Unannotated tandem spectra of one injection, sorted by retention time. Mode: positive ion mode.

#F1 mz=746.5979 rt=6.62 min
strong (>30%): 133.0850 177.1168 729.5377 730.5342 731.5297
medium (5-30%): 103.0412 107.0862 112.1229 125.0988 131.0701 180.1373 183.2094 190.1210 191.0734 227.2337 238.0067 257.1769 265.1667 274.1123 283.2666 287.1405 289.1823 315.2915 329.8823 353.2169 359.3168 405.2903 441.2673 528.7818 547.3267 663.3408 690.7311 732.5302 737.0463 743.0118 744.5522

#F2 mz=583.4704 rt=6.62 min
strong (>30%): 133.0855 177.1121 221.1376 257.2462 265.1640 301.2739 415.2518
medium (5-30%): 111.1146 117.0890 127.1474 131.0677 134.0888 161.1183 169.1939 170.1969 178.1139 183.2063 202.0688 213.2236 219.1242 243.1528 258.2504 266.1706 283.1774 302.2797 309.1905 371.2276 397.2438 407.3397 416.2565 495.3910 539.4161 580.4145 581.2358 581.4038 581.8358

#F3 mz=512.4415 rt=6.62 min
strong (>30%): 495.3900 496.3917
medium (5-30%): 133.0873 169.1946 177.1129 213.2208 221.1374 239.1459 257.2468 265.1626 277.2184 301.2741 309.1924 327.2011 342.7595 406.2523 407.3411 414.7610 415.2681 497.3952 506.3635 506.8629
weak (<5%): 199.1239 283.1734 417.2416

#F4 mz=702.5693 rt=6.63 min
strong (>30%): 133.0855 605.4222 685.5060 700.5223
medium (5-30%): 105.0712 117.0973 121.1018 125.0921 134.0549 156.0814 177.1139 183.2092 189.0396 201.1118 221.1365 227.1308 258.7382 271.2621 274.1813 283.2647 324.3661 373.2076 441.2190 516.3290 558.0277 587.4182 588.1864 606.4247 607.4272 682.4996 686.5115 692.0795 694.4247 698.4174 699.4266 700.8278

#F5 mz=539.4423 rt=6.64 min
strong (>30%): 133.0855 177.1116 301.2753 371.2277
medium (5-30%): 113.1328 117.0901 128.1503 134.0903 161.1194 169.1948 178.1143 205.1441 213.2203 214.2305 219.1226 221.1406 239.1469 243.1503 254.1378 257.2467 258.2504 265.1674 283.1752 301.2207 302.2746 309.1936 327.1988 328.1999 372.2342 436.7685 437.2898 439.2581 451.3605 495.3919 528.3837 530.3501

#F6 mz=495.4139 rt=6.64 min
strong (>30%): 133.0858 177.1121 257.2471 327.2009
medium (5-30%): 125.1360 134.0875 135.0998 144.0738 166.0872 169.1953 188.1029 210.1163 213.2190 221.1384 222.1418 232.1285 239.1538 254.1490 258.2489 265.1647 271.2634 276.1437 283.1767 301.2711 323.2321 328.2029 345.2893 384.2336 384.7360 395.2260 395.7311 407.3321 451.3665 479.3590 484.3450 486.3262

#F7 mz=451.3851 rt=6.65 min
strong (>30%): 133.0860 177.1118 257.2467 283.1763
medium (5-30%): 89.0603 121.0647 124.0812 155.1005 166.0895 169.1963 178.1145 195.1264 199.1216 208.1248 213.2179 221.1394 232.1286 235.1656 239.1516 241.1332 271.2643 275.2783 277.1589 327.2299 333.1858 340.2169 351.1992 357.3140 363.3083 375.3257 376.3275 403.3209 404.3274 408.3339 431.3233 437.2277

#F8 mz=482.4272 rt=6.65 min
strong (>30%): 283.1751 465.3776
medium (5-30%): 117.0914 127.1507 133.0865 155.0954 175.0942 177.1120 221.1376 235.1550 251.1513 257.2481 271.2624 284.1754 309.1901 315.2911 384.2357 419.3374 431.3140 447.3188 449.3315 466.3812 467.3844
weak (<5%): 146.0898 187.1474 191.0920 199.1300 385.3153 467.3478

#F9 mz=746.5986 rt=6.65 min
strong (>30%): 649.4492 650.4510 729.5348
medium (5-30%): 177.1146 183.2083 190.9662 221.1368 233.0759 265.1630 283.1711 631.4359 651.4522 730.5498 731.5346 744.5062
weak (<5%): 113.1335 121.0581 133.0874 133.1083 189.0944 251.0885 283.2648 287.1488 398.2527 406.3196 418.2524 496.3372 508.7988 581.3932 671.4861 744.6078

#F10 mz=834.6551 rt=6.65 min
strong (>30%): 133.0847 737.5090 738.5055 817.5855 819.5951
medium (5-30%): 111.0434 112.0513 127.1485 131.0655 134.0882 183.2094 218.1319 235.1140 242.0448 246.0358 271.2626 305.1103 306.2365 312.2218 315.2892 316.2890 328.0865 336.1880 354.2127 443.1799 520.3622 544.9458 587.3576 610.4285 621.3672 734.5062 739.4986 817.5020 818.5918 832.4841 832.5403

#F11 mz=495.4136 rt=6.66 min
strong (>30%): 133.0862 177.1123 213.2213 221.1378 257.2469 327.2023 395.2274
medium (5-30%): 117.0894 127.1455 131.0700 144.0799 155.0976 169.1923 178.1136 188.1020 188.1223 210.1175 222.1429 232.1306 239.1485 243.1504 258.2482 265.1659 283.1763 301.2752 309.1904 328.2066 349.2870 353.2083 384.2394 384.7405 395.7303 407.3352 484.3550 486.3265 493.3120

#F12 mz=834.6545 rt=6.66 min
strong (>30%): 133.0850 737.5021 738.5025 817.5873 818.5947
medium (5-30%): 161.0962 172.0514 175.0951 177.1098 213.2122 221.1360 238.1263 252.2018 255.2216 271.2698 312.2569 315.2788 351.8779 353.2180 371.2776 383.1783 401.2538 441.2709 487.2063 499.3402 506.3620 589.4167 635.3827 704.8370 719.4930 739.5125 773.9684 819.5856 832.4197 832.4933 832.5720

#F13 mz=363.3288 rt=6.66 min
strong (>30%): 133.0862 177.1113 195.1219
medium (5-30%): 89.0575 103.0210 103.8844 105.0313 107.0707 111.1159 119.0879 125.1321 134.0884 145.1042 151.0974 163.0748 164.0786 167.1451 169.1981 178.1123 196.1237 207.0535 223.1492 243.1015 253.2588 257.2455 263.2445 301.2641 302.2830 309.2113 322.2463 347.3130 355.2086

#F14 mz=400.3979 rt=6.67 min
strong (>30%): 98.9870 101.0628 105.0700 115.0426 142.0763 170.0985 172.1245 200.0166 249.0825 259.0837 293.2876 311.2944 312.3006 384.3077 398.4113
medium (5-30%): 126.0612 129.0860 235.1627 317.1593 363.3200 382.3319 385.2671

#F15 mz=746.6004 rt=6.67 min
strong (>30%): 649.4492 650.4518 729.5381 730.5432
medium (5-30%): 96.0519 99.1156 133.0875 153.1298 159.1214 161.1184 173.1511 176.0302 189.1517 227.1287 245.2038 267.1870 307.1870 309.1955 315.2937 353.2189 365.2343 371.2355 391.2129 397.2574 401.2538 415.0706 439.3001 451.2142 485.2948 547.3283 548.3247 555.3118 631.4410 651.4510 710.4219 744.5436

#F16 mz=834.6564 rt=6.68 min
strong (>30%): 133.0851 737.5010 738.5058 817.5860
medium (5-30%): 111.1176 117.0924 125.1321 127.1462 134.0911 151.1093 161.1189 175.0898 177.1117 183.2064 221.1342 249.1076 267.1685 305.2108 309.1958 353.2119 355.2740 366.1429 377.2083 404.1302 413.1946 421.3603 429.2942 479.2564 635.3794 719.4832 734.5436 761.7599 818.5896 821.7477 831.5118 832.4885

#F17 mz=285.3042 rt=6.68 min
strong (>30%): 111.1183 173.1641
medium (5-30%): 97.1069 103.0743 123.1142 125.0987 150.1381 154.0735 159.0963 174.1701 185.1130 206.2018 215.1966 231.0224 231.0557 255.1244 276.1898

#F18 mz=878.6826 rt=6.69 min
strong (>30%): 781.5271 782.5282
medium (5-30%): 117.0902 149.0633 163.0781 166.1672 177.1045 178.1203 181.0938 197.1142 229.0504 256.2084 265.1640 271.2559 294.1428 298.2419 353.2080 372.2129 385.2866 399.2609 399.3081 559.3952 661.9381 679.4213 687.8182 735.7888 777.5826 783.5349 793.0898 823.0021 859.4552 861.6110 862.6194 863.4115 875.5963 876.5902

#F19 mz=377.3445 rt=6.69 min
strong (>30%): 195.1227 363.3108
medium (5-30%): 107.0704 133.0851 151.0973 169.1928 177.1124 196.1264 257.2466
weak (<5%): 319.2835

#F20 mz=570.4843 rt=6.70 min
strong (>30%): 371.2291 553.4297
medium (5-30%): 133.0858 177.1118 183.2092 221.1367 265.1631 271.2621 297.2427 309.1897 315.2879 372.2312 465.3792 554.4329 555.4333
weak (<5%): 113.1324 178.1157 272.2635 283.1780 298.2452

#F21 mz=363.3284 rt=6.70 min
strong (>30%): 133.0849 195.1236 257.2513
medium (5-30%): 105.0280 107.0738 119.0889 124.0802 127.1462 146.0902 147.0627 147.1254 151.0958 164.0761 169.1922 177.1153 196.1263 205.0472 213.2226 221.1372 233.0668 286.1407 288.2296 297.2323 360.3641 361.2180 361.3688

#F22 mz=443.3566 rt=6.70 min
strong (>30%): 116.0663 116.9655 126.1349 133.0892 141.1111 151.1484 153.0732 159.1164 166.0929 195.1179 212.1307 219.1696 227.1287 240.1449 247.1847 252.1702 284.1733 297.1648 315.3103 335.1026 336.1771 355.3359 362.1897 375.2301 393.8095 398.3003 406.3448 419.1392 419.2776 423.3490 424.3529 427.3164 428.3597 438.8502 440.3467 441.3227

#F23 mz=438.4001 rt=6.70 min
strong (>30%): 239.1488 421.3530
medium (5-30%): 133.0853 177.1151 178.1150 183.2085 271.2608 415.2502 419.3386 422.3581 423.3550
weak (<5%): 134.0932 155.1019 184.2215 195.1228 209.1270 217.1991 231.1162 240.1535 373.3032 421.2848 436.3216

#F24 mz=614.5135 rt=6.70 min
strong (>30%): 597.4582
medium (5-30%): 133.0875 177.1113 178.1155 183.2105 221.1390 255.2288 283.1754 309.1908 315.2865 324.3626 325.2008 337.1073 353.2205 360.3213 371.2336 397.2557 415.2524 416.2542 544.8575 598.4612 599.4641 603.9549 604.4585 612.4644 612.9703
weak (<5%): 118.0932 168.1052 172.9733 271.2644 296.1546 320.2117 325.2727 374.3372 501.8847 553.4301

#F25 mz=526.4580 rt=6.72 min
strong (>30%): 327.2003 509.4031 510.4087
medium (5-30%): 133.0850 135.0928 177.1118 183.2109 221.1355 265.1679 271.2638 283.1736 315.2906 328.2032 365.2760 511.4117
weak (<5%): 117.0908 227.1264 309.1867 316.2943 403.3532 512.4160

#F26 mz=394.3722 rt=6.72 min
strong (>30%): 133.0861 195.1233 377.3265
medium (5-30%): 113.1335 142.0786 149.0220 151.0969 177.1094 196.1255 271.2624 272.1112 333.3015 378.3266
weak (<5%): 105.0426 107.1005 144.0881 147.1181 184.2160 207.1736 221.1385 299.0664 312.2545 331.2159 332.1718 346.6944 352.9078 375.3080 377.0500 379.3243

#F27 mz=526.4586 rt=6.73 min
strong (>30%): 327.2013 509.4052 510.4077
medium (5-30%): 133.0854 177.1122 178.1148 183.2120 221.1384 255.2341 265.1627 283.1720 315.2893 328.2056 511.4063
weak (<5%): 271.2628 309.1940

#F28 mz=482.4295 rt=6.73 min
strong (>30%): 283.1747 465.3781
medium (5-30%): 133.0862 177.1137 183.2098 221.1352 265.1688 271.2630 284.1778 466.3812 467.3856
weak (<5%): 239.1509 315.2941 333.3034 421.3511 468.3978

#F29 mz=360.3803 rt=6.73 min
strong (>30%): 163.0754 268.3017
medium (5-30%): 91.0535 95.0840 105.0332 109.1035 119.0865 133.0211 145.0857 153.1298 159.0310 164.0758 215.0939 271.1488 284.8507 316.6957 341.2668 355.2799 358.2653 358.2954

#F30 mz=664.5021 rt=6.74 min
strong (>30%): 325.1964 365.1380
medium (5-30%): 99.0048 126.0635 141.0922 141.1172 142.9426 159.1164 161.0533 163.0738 175.1477 177.1119 188.1032 199.1319 210.1172 221.1372 227.2007 232.1304 269.1742 283.2683 303.2153 306.7342 326.2298 367.2086 368.2079 374.2064 535.9469 541.2900 548.8280 640.3724 654.0590 660.4678 660.5224 661.5231 661.7541 662.4424

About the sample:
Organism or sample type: Homo sapiens
Mass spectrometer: maXis
Material: skin swab
Data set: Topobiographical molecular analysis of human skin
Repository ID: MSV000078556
